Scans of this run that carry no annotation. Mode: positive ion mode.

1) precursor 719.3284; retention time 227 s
{344.1767 ... 19, 360.1885 ... 12, 390.1805 ... 25, 399.2027 ... 12, 462.2056 ... 36, 463.2032 ... 23, 464.2155 ... 19, 501.2295 ... 14, 522.1619 ... 12, 587.2853 ... 39, 588.3007 ... 28, 595.2659 ... 13, 605.2416 ... 12, 719.3322 ... 100}

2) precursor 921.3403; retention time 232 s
{250.0794 ... 10, 297.1249 ... 65, 299.1377 ... 14, 407.0509 ... 12, 479.4983 ... 11, 493.3949 ... 16, 505.2981 ... 10, 555.4926 ... 10, 583.2579 ... 100, 584.2637 ... 23, 645.8246 ... 11, 745.2945 ... 13, 761.3026 ... 10, 921.3447 ... 75}

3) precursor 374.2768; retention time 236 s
{119.0848 ... 10, 133.1037 ... 4, 145.1037 ... 10, 159.1152 ... 6, 161.1329 ... 5, 171.1156 ... 6, 213.1614 ... 11, 227.1459 ... 4, 245.1544 ... 4, 337.2501 ... 6, 355.2636 ... 100, 356.2664 ... 30, 357.2718 ... 5, 374.2781 ... 8}

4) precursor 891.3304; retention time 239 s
{163.0402 ... 9, 237.1047 ... 8, 297.1247 ... 33, 298.1258 ... 9, 463.9655 ... 8, 523.2495 ... 15, 583.2590 ... 100, 584.2595 ... 21, 585.2538 ... 14, 591.3212 ... 9, 596.5375 ... 8, 715.2825 ... 8, 759.2943 ... 26, 891.3303 ... 72}

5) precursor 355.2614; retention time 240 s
{84.0816 ... 10, 125.0859 ... 8, 149.1234 ... 12, 159.1144 ... 11, 195.1329 ... 9, 199.1154 ... 9, 213.1668 ... 13, 235.1727 ... 9, 241.1990 ... 8, 247.1770 ... 15, 258.1656 ... 8, 265.0167 ... 13, 344.1680 ... 14, 355.2622 ... 100}

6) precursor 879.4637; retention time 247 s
{177.0602 ... 32, 434.2128 ... 19, 439.1918 ... 41, 448.2184 ... 11, 449.2299 ... 11, 463.2458 ... 11, 506.2344 ... 18, 507.2401 ... 25, 508.2499 ... 15, 629.2998 ... 12, 631.3110 ... 100, 632.3256 ... 25, 877.4469 ... 39, 879.4687 ... 67}

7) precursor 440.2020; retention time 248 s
{124.0748 ... 15, 125.0833 ... 9, 126.0235 ... 6, 145.0282 ... 20, 163.0430 ... 7, 163.1170 ... 6, 177.0260 ... 10, 177.0544 ... 100, 178.0614 ... 8, 308.0648 ... 7, 316.2338 ... 6, 351.1011 ... 9, 355.7103 ... 8, 420.8445 ... 7}

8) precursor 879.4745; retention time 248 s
{177.0531 ... 22, 379.1310 ... 14, 434.2085 ... 26, 435.2198 ... 14, 448.2285 ... 17, 461.1971 ... 13, 506.2295 ... 14, 507.2351 ... 16, 508.2432 ... 28, 587.3019 ... 14, 631.3113 ... 100, 632.3109 ... 24, 703.3464 ... 15, 877.4486 ... 68}

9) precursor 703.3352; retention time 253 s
{184.0793 ... 11, 323.1397 ... 20, 343.1647 ... 26, 381.1487 ... 16, 411.1707 ... 14, 413.1640 ... 12, 453.1654 ... 49, 454.1747 ... 18, 455.1812 ... 11, 578.2480 ... 45, 579.2464 ... 16, 643.9991 ... 22, 701.3105 ... 12, 703.3353 ... 100}

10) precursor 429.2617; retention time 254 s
{81.8682 ... 5, 86.0952 ... 5, 148.0810 ... 5, 240.0820 ... 6, 299.1406 ... 7, 308.1238 ... 6, 309.3295 ... 6, 326.0782 ... 6, 352.7309 ... 8, 383.9931 ... 5, 394.4566 ... 6, 412.3158 ... 9, 427.2589 ... 6, 429.2632 ... 100}

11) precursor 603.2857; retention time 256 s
{259.1579 ... 12, 269.1266 ... 13, 287.1379 ... 16, 297.1207 ... 14, 299.1407 ... 100, 301.1553 ... 17, 363.1030 ... 12, 450.1925 ... 15, 450.2195 ... 15, 460.1825 ... 18, 478.1998 ... 31, 567.9097 ... 13, 585.2640 ... 15, 585.2853 ... 20}

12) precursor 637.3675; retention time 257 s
{180.1032 ... 29, 204.0999 ... 14, 222.1134 ... 100, 278.1273 ... 11, 286.0781 ... 14, 343.1642 ... 12, 344.1777 ... 16, 347.1981 ... 36, 348.1994 ... 31, 423.3766 ... 12, 466.2407 ... 13, 531.5570 ... 13, 563.2654 ... 11, 635.3644 ... 14}

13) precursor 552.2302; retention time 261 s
{244.2073 ... 7, 251.0994 ... 9, 269.1069 ... 11, 395.2245 ... 29, 413.2343 ... 57, 414.2428 ... 16, 431.2432 ... 12, 493.1940 ... 36, 494.1983 ... 14, 511.2067 ... 45, 512.2107 ... 13, 529.2181 ... 100, 530.2145 ... 15, 531.2061 ... 11}

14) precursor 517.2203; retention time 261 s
{142.9380 ... 100, 162.1084 ... 20, 174.0979 ... 15, 218.0485 ... 13, 259.0387 ... 12, 279.0449 ... 11, 301.1299 ... 10, 352.1465 ... 11, 378.1250 ... 10, 400.1101 ... 12, 405.9631 ... 11, 414.3750 ... 12, 426.2055 ... 10, 509.7649 ... 12}

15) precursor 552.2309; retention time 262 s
{395.2289 ... 27, 396.2205 ... 7, 413.2412 ... 41, 414.2390 ... 22, 431.2528 ... 32, 449.2543 ... 8, 493.1903 ... 29, 511.2062 ... 43, 512.2034 ... 8, 513.2167 ... 8, 529.2142 ... 100, 530.2167 ... 34, 531.2126 ... 14, 547.2252 ... 8}

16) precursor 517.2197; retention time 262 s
{142.9369 ... 100, 162.1119 ... 21, 166.0809 ... 14, 286.9460 ... 12, 289.0849 ... 13, 350.0487 ... 10, 412.9843 ... 12, 418.0227 ... 11, 454.1700 ... 10, 456.0889 ... 11, 467.6667 ... 10, 479.2434 ... 10, 514.4009 ... 16, 517.2209 ... 77}

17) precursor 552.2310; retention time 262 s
{215.1826 ... 7, 322.1211 ... 7, 395.2295 ... 24, 396.2299 ... 11, 413.2343 ... 44, 414.2351 ... 8, 431.2474 ... 21, 493.1900 ... 14, 494.1964 ... 7, 511.2051 ... 51, 512.2023 ... 13, 529.2144 ... 100, 530.2136 ... 29, 531.2107 ... 11}

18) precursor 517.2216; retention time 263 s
{98.9802 ... 8, 142.9377 ... 100, 158.0785 ... 7, 163.1173 ... 11, 177.0563 ... 7, 293.0697 ... 8, 297.1497 ... 8, 297.9249 ... 7, 385.1372 ... 7, 399.9664 ... 7, 408.4722 ... 7, 427.2556 ... 9, 508.1252 ... 7, 514.3975 ... 8}

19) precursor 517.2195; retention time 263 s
{101.0575 ... 10, 107.0880 ... 10, 137.0576 ... 9, 142.9386 ... 100, 144.9391 ... 13, 166.0899 ... 10, 264.1783 ... 9, 370.2357 ... 10, 398.2206 ... 9, 430.7884 ... 9, 466.1283 ... 10, 473.6794 ... 10, 475.0061 ... 9, 517.2221 ... 43}

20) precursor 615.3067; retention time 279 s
{154.9327 ... 38, 190.9517 ... 29, 202.0844 ... 43, 287.1415 ... 28, 299.1404 ... 28, 311.1441 ... 28, 313.1466 ... 68, 325.1531 ... 55, 383.3330 ... 61, 490.2354 ... 56, 491.2434 ... 53, 493.1872 ... 61, 511.2054 ... 50, 613.2945 ... 100}

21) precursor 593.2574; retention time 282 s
{124.0749 ... 5, 164.0708 ... 5, 180.1017 ... 100, 181.1041 ... 11, 211.1209 ... 4, 301.1539 ... 9, 303.1700 ... 76, 304.1736 ... 13, 343.1655 ... 50, 344.1716 ... 18, 466.2310 ... 5, 467.2400 ... 4, 468.2509 ... 28, 591.3182 ... 17}

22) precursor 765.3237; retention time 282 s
{180.1014 ... 34, 297.1291 ... 29, 299.1387 ... 100, 300.1446 ... 22, 457.4752 ... 12, 464.2169 ... 31, 465.2123 ... 15, 475.1710 ... 82, 476.1817 ... 36, 640.2452 ... 15, 641.2526 ... 18, 761.9365 ... 12, 763.3195 ... 12, 765.3175 ... 17}

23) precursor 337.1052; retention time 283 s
{180.1038 ... 10, 199.1228 ... 7, 240.0562 ... 8, 254.8829 ... 5, 265.2026 ... 5, 284.0380 ... 8, 301.1561 ... 10, 303.1691 ... 10, 306.0059 ... 6, 316.1505 ... 9, 317.1302 ... 12, 318.9020 ... 7, 333.1407 ... 6, 337.1041 ... 100}

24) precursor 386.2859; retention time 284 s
{95.0870 ... 8, 109.1019 ... 11, 126.0889 ... 7, 135.1115 ... 8, 146.0734 ... 7, 149.1024 ... 7, 151.1110 ... 8, 222.0001 ... 7, 239.1040 ... 7, 268.7018 ... 8, 316.0308 ... 7, 355.0954 ... 9, 384.3387 ... 11, 386.2903 ... 100}

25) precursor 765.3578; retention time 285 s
{112.9737 ... 9, 180.0989 ... 20, 192.0831 ... 9, 297.1198 ... 12, 298.1465 ... 9, 299.1413 ... 100, 300.1397 ... 29, 303.1718 ... 32, 304.1731 ... 11, 464.2216 ... 29, 475.1754 ... 79, 476.1719 ... 28, 587.2894 ... 10, 763.3158 ... 12}

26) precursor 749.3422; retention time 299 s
{180.1103 ... 11, 240.1208 ... 16, 241.1337 ... 16, 299.1371 ... 100, 300.1444 ... 40, 301.1431 ... 16, 461.1919 ... 64, 462.1985 ... 25, 464.2149 ... 11, 585.2668 ... 12, 587.2954 ... 12, 591.2150 ... 9, 623.0604 ... 10, 672.9352 ... 9}

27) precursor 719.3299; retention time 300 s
{116.9247 ... 5, 266.0475 ... 5, 299.1392 ... 100, 300.1430 ... 24, 301.1509 ... 19, 302.1509 ... 5, 431.1852 ... 40, 432.1861 ... 13, 488.5955 ... 5, 526.5306 ... 4, 585.2707 ... 18, 586.2786 ... 6, 587.2835 ... 4, 618.4185 ... 6}

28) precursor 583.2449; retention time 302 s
{187.0841 ... 49, 237.1032 ... 99, 269.1324 ... 56, 285.1270 ... 64, 297.1248 ... 67, 298.1307 ... 100, 299.1393 ... 53, 330.1657 ... 55, 403.1930 ... 52, 437.1946 ... 99, 462.2004 ... 56, 463.2038 ... 67, 496.7842 ... 51, 566.2269 ... 55}

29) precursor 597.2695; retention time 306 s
{208.0659 ... 22, 230.0673 ... 9, 237.1053 ... 8, 297.9030 ... 7, 299.1422 ... 9, 311.1461 ... 12, 341.2939 ... 10, 356.2831 ... 12, 437.2062 ... 12, 487.0958 ... 8, 541.5007 ... 11, 594.2114 ... 12, 594.3944 ... 9, 597.2717 ... 100}

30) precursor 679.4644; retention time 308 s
{86.0949 ... 3, 162.1145 ... 5, 212.1487 ... 3, 309.1350 ... 4, 395.2199 ... 3, 420.9545 ... 3, 448.8622 ... 3, 494.5806 ... 3, 519.4896 ... 3, 548.1949 ... 3, 624.1957 ... 3, 648.1332 ... 3, 677.4475 ... 3, 679.4645 ... 100}

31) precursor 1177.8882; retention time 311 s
{247.1703 ... 3, 339.2682 ... 3, 357.2802 ... 100, 358.2824 ... 26, 359.2839 ... 4, 375.2892 ... 8, 785.5950 ... 21, 786.5970 ... 10, 787.5948 ... 3}

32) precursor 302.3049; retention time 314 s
{105.0711 ... 8, 106.0837 ... 12, 180.1076 ... 8, 181.1081 ... 6, 202.8524 ... 11, 220.0078 ... 7, 243.0506 ... 7, 261.1038 ... 7, 267.0494 ... 7, 274.0711 ... 7, 284.3121 ... 11, 294.6859 ... 9, 300.2863 ... 14, 302.3090 ... 100}

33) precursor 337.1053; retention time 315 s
{143.9720 ... 6, 149.1365 ... 6, 198.0159 ... 6, 209.8691 ... 6, 237.9576 ... 5, 278.1107 ... 6, 317.1773 ... 6, 318.6786 ... 5, 319.1598 ... 6, 321.1892 ... 5, 324.0095 ... 6, 325.1346 ... 6, 335.1378 ... 11, 337.1038 ... 100}

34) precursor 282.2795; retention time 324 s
{81.0699 ... 8, 97.1019 ... 7, 134.0594 ... 9, 135.1149 ... 9, 156.0959 ... 8, 211.2023 ... 10, 226.9756 ... 9, 245.0180 ... 8, 245.2380 ... 8, 258.0905 ... 9, 264.8698 ... 8, 267.1615 ... 9, 272.1960 ... 11, 282.2813 ... 100}

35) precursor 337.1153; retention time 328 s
{113.0600 ... 77, 156.0326 ... 69, 171.0042 ... 71, 175.1493 ... 100, 190.1319 ... 71, 208.9946 ... 80, 223.0175 ... 71, 225.1624 ... 80, 230.0554 ... 69, 235.1268 ... 66, 286.9211 ... 89, 294.0934 ... 94, 315.2818 ... 77, 328.1634 ... 80}

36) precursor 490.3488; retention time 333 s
{85.0299 ... 26, 144.0978 ... 41, 177.0096 ... 29, 184.2366 ... 42, 195.1646 ... 30, 292.0297 ... 24, 309.2094 ... 30, 315.8712 ... 29, 419.1834 ... 37, 432.1365 ... 30, 437.1957 ... 100, 443.2062 ... 26, 465.2014 ... 27, 465.9514 ... 24}

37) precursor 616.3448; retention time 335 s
{188.0909 ... 75, 206.1020 ... 54, 243.9411 ... 75, 245.9377 ... 54, 246.9158 ... 73, 247.9329 ... 63, 267.9444 ... 76, 274.9321 ... 69, 287.9509 ... 73, 288.9315 ... 54, 313.2738 ... 100, 532.3083 ... 98, 540.0063 ... 90, 599.3321 ... 69}

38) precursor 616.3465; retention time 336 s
{188.0907 ... 27, 212.9159 ... 21, 245.9427 ... 29, 274.9332 ... 26, 287.9456 ... 22, 289.9272 ... 19, 313.2746 ... 69, 331.9500 ... 27, 455.9871 ... 16, 475.9954 ... 21, 532.3035 ... 43, 540.0125 ... 20, 580.3229 ... 17, 616.3527 ... 100}

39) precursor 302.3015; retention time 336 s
{83.0854 ... 8, 85.0810 ... 5, 109.1004 ... 6, 113.1281 ... 5, 154.9431 ... 6, 182.9831 ... 5, 203.9256 ... 6, 254.2839 ... 9, 264.2660 ... 7, 267.3005 ... 7, 282.2798 ... 100, 283.2827 ... 60, 284.2965 ... 43, 302.3048 ... 19}

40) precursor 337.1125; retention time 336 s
{126.0771 ... 7, 147.1164 ... 7, 149.0096 ... 8, 186.9395 ... 8, 200.0679 ... 11, 245.1001 ... 7, 259.8721 ... 8, 269.1084 ... 7, 289.1222 ... 8, 293.8650 ... 8, 306.2172 ... 9, 324.1368 ... 8, 335.1867 ... 11, 337.1083 ... 100}

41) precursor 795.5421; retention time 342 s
{180.1031 ... 7, 184.0737 ... 8, 192.8808 ... 4, 250.0229 ... 5, 264.2460 ... 4, 280.2238 ... 5, 321.0622 ... 5, 337.2038 ... 5, 405.1083 ... 4, 422.7557 ... 5, 672.9600 ... 4, 751.0326 ... 4, 793.1265 ... 4, 795.5406 ... 100}

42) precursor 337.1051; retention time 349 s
{116.9892 ... 8, 125.0157 ... 5, 158.9896 ... 5, 199.9505 ... 6, 219.7774 ... 10, 252.9256 ... 5, 257.9863 ... 5, 267.8812 ... 5, 272.1022 ... 6, 285.1039 ... 7, 296.0655 ... 6, 314.1057 ... 8, 319.3042 ... 7, 337.1044 ... 100}

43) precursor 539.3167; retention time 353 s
{136.9299 ... 9, 149.1302 ... 10, 184.0793 ... 10, 228.9780 ... 9, 242.2844 ... 13, 311.1000 ... 9, 351.6592 ... 13, 444.2379 ... 9, 459.3386 ... 9, 483.2479 ... 15, 488.3501 ... 9, 491.2994 ... 9, 537.3486 ... 17, 539.3176 ... 100}

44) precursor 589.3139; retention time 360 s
{122.0587 ... 10, 124.0767 ... 9, 180.1042 ... 52, 181.1044 ... 7, 273.1576 ... 8, 297.1257 ... 10, 299.1394 ... 69, 300.1394 ... 22, 301.1533 ... 100, 303.1699 ... 58, 304.1818 ... 9, 343.1661 ... 24, 464.2098 ... 22, 466.2374 ... 15}

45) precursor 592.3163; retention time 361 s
{124.0748 ... 6, 180.1018 ... 36, 197.1099 ... 7, 299.1395 ... 36, 300.1404 ... 29, 301.1545 ... 100, 302.1639 ... 30, 303.1705 ... 39, 304.1707 ... 13, 343.1617 ... 30, 464.2216 ... 6, 466.2327 ... 10, 589.3021 ... 12, 592.3246 ... 13}

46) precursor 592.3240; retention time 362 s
{180.1008 ... 58, 213.1386 ... 7, 273.1613 ... 7, 299.1429 ... 50, 300.1449 ... 20, 301.1560 ... 100, 302.1594 ... 26, 303.1689 ... 63, 343.1675 ... 16, 344.1729 ... 16, 464.2219 ... 9, 466.2279 ... 16, 589.2969 ... 18, 592.3226 ... 10}

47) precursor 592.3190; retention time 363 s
{180.1041 ... 31, 273.1613 ... 7, 299.1386 ... 31, 300.1408 ... 12, 301.1552 ... 100, 302.1593 ... 10, 303.1699 ... 40, 304.1729 ... 7, 343.1637 ... 22, 344.1709 ... 6, 466.2330 ... 16, 467.2471 ... 12, 589.3049 ... 10, 592.3113 ... 8}

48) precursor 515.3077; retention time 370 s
{104.1056 ... 96, 118.9210 ... 14, 149.0608 ... 15, 313.2801 ... 16, 316.9311 ... 19, 408.2118 ... 13, 412.1606 ... 16, 415.2231 ... 17, 435.2345 ... 15, 459.2498 ... 100, 485.2907 ... 17, 491.3115 ... 15, 512.4133 ... 13, 513.3018 ... 36}

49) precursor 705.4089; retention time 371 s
{166.0674 ... 6, 176.0230 ... 6, 184.0728 ... 100, 185.0779 ... 9, 303.0686 ... 6, 314.6602 ... 8, 408.1385 ... 7, 439.2036 ... 6, 580.1898 ... 8, 634.4301 ... 7, 644.0037 ... 9, 652.3801 ... 6, 703.5713 ... 11, 705.4044 ... 80}

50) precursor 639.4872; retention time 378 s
{321.2093 ... 23, 322.2152 ... 6, 337.1106 ... 4, 339.1603 ... 4, 339.2213 ... 100, 340.2237 ... 14, 341.2247 ... 5, 357.2306 ... 84, 358.2318 ... 17, 375.2413 ... 29, 376.2444 ... 6, 377.2525 ... 5, 639.4885 ... 91}

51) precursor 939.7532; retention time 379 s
{321.2119 ... 6, 339.2211 ... 31, 340.2234 ... 7, 345.2385 ... 9, 357.2319 ... 37, 358.2346 ... 8, 375.2426 ... 20, 376.2479 ... 4, 639.4879 ... 100, 640.4904 ... 40, 641.4948 ... 8}

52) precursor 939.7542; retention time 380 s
{321.2115 ... 11, 339.2216 ... 43, 340.2244 ... 8, 345.2356 ... 8, 357.2304 ... 41, 358.2355 ... 7, 375.2391 ... 22, 376.2504 ... 3, 639.4860 ... 100, 640.4913 ... 29, 641.4942 ... 9, 642.4979 ... 3}

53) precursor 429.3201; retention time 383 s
{86.0350 ... 6, 90.9753 ... 5, 154.9421 ... 5, 218.9831 ... 4, 254.0783 ... 7, 261.1771 ... 6, 357.8124 ... 5, 367.2929 ... 5, 369.2000 ... 7, 382.7665 ... 6, 393.8259 ... 5, 426.3538 ... 23, 427.3576 ... 23, 429.3221 ... 100}

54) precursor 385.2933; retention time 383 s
{82.0719 ... 6, 125.1226 ... 7, 151.1118 ... 6, 289.2516 ... 7, 340.2256 ... 7, 344.2135 ... 9, 345.2453 ... 10, 357.2314 ... 10, 363.1454 ... 7, 367.3428 ... 8, 367.6914 ... 7, 368.3606 ... 7, 375.2514 ... 8, 385.2938 ... 100}

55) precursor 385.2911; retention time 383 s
{121.0702 ... 9, 161.1311 ... 17, 169.1075 ... 9, 184.0791 ... 13, 245.1537 ... 9, 252.2339 ... 8, 307.7125 ... 8, 351.0020 ... 9, 358.2957 ... 9, 363.9725 ... 10, 370.3270 ... 8, 383.0070 ... 11, 383.3120 ... 9, 385.2907 ... 100}

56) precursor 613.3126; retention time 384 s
{229.0108 ... 8, 241.1395 ... 6, 299.1388 ... 24, 313.1674 ... 7, 327.1715 ... 100, 328.1770 ... 19, 329.1715 ... 8, 442.1364 ... 7, 492.2438 ... 6, 546.9915 ... 6, 562.2377 ... 8, 578.8782 ... 7, 583.7271 ... 7, 611.2759 ... 8}

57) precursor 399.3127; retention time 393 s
{85.0271 ... 51, 179.1374 ... 15, 212.0453 ... 12, 215.0955 ... 20, 271.8258 ... 18, 296.8664 ... 15, 309.7816 ... 14, 340.9590 ... 13, 341.2721 ... 24, 356.9909 ... 16, 363.8539 ... 17, 377.9996 ... 21, 392.8461 ... 13, 399.3130 ... 100}

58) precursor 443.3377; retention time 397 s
{130.0516 ... 6, 139.0363 ... 5, 147.0783 ... 8, 173.0284 ... 11, 184.0757 ... 7, 229.0564 ... 6, 265.1266 ... 7, 341.2514 ... 5, 342.1066 ... 7, 361.0421 ... 5, 366.9486 ... 6, 378.0715 ... 6, 383.1496 ... 5, 443.3360 ... 100}

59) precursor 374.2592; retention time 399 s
{112.0278 ... 18, 121.0339 ... 5, 130.9995 ... 13, 149.0115 ... 27, 153.1264 ... 5, 167.0233 ... 12, 197.1206 ... 12, 206.1240 ... 12, 243.1465 ... 16, 245.2232 ... 10, 263.2383 ... 9, 337.2032 ... 59, 338.2063 ... 8, 374.2574 ... 100}

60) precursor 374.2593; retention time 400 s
{81.0684 ... 10, 131.0004 ... 10, 133.1026 ... 7, 149.0124 ... 12, 167.0237 ... 5, 197.1184 ... 5, 206.1266 ... 4, 243.1448 ... 10, 263.2392 ... 9, 337.2036 ... 34, 337.2708 ... 7, 338.2078 ... 9, 355.2156 ... 10, 374.2563 ... 100}

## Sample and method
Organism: Homo sapiens
MS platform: impact
Material: feces
Time: day 12
Extract: ethanol-water (9:1)
Clinical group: healthy
Method: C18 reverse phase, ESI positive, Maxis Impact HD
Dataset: Malawi Legume Study
Keywords: Stool, metabolomics
MassIVE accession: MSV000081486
